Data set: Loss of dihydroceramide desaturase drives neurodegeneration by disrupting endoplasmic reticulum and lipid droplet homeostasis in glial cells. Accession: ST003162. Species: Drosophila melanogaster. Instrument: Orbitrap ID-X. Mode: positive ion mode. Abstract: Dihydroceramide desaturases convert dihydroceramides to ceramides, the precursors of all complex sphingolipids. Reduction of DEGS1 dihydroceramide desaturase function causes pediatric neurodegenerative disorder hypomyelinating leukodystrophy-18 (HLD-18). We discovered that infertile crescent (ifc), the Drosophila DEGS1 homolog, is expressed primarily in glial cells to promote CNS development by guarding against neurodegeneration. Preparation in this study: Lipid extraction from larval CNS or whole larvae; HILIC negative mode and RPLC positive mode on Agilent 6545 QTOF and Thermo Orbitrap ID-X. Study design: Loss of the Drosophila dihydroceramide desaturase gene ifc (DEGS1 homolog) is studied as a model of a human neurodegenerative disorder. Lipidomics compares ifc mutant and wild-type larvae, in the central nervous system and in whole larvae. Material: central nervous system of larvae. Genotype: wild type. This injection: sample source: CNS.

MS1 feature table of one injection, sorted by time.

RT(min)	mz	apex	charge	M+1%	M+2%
22.11	920.311	5.1e4	1	77	77
22.12	860.770	8.4e4	1	60	-
22.16	1021.304	1.7e5	1	95	90
22.16	886.785	1.2e5	1	68	-
22.16	837.637	3.1e4	-	-	-
22.16	847.749	2.9e4	-	-	-
22.17	821.663	1.4e5	-	-	-
22.18	823.669	2.5e4	-	-	-
22.19	900.801	9.3e4	1	64	-
22.19	857.734	2.4e4	-	-	-
22.19	864.656	2.7e4	-	-	-
22.21	846.745	9.4e4	-	-	-
22.21	926.817	1.6e5	1	60	20
22.21	822.666	7.9e4	-	-	-
22.21	863.652	5.5e4	-	-	-
22.21	883.750	3.7e4	1	64	-
22.22	208.181	5.1e4	-	-	-
22.23	873.765	3.7e4	-	-	-
22.24	631.393	2.8e4	-	-	-
22.25	223.192	2.5e4	-	-	-
22.26	251.223	3.3e4	-	-	-
22.28	889.668	3.7e4	1	62	-
22.28	778.692	2.6e4	-	-	-
22.30	873.694	1.6e5	1	55	22
22.30	938.817	1.6e5	1	66	25
22.30	952.832	1.0e5	1	60	-
22.31	909.765	2.6e4	1	71	-
22.33	802.765	2.7e4	-	-	-
22.34	559.894	2.7e4	-	-	-
22.34	365.105	2.5e4	-	-	-
22.40	922.786	1.2e5	1	64	20
22.41	894.754	1.3e5	1	73	-
22.41	964.833	2.9e4	1	75	-
22.41	899.710	2.8e4	1	68	-
22.43	804.707	2.7e4	-	-	-
22.44	768.704	6.4e4	1	53	22
22.44	830.723	3.1e4	-	-	-
22.44	858.754	2.5e4	-	-	-
22.44	740.676	7.5e4	1	48	19
22.48	771.647	9.6e4	1	49	17
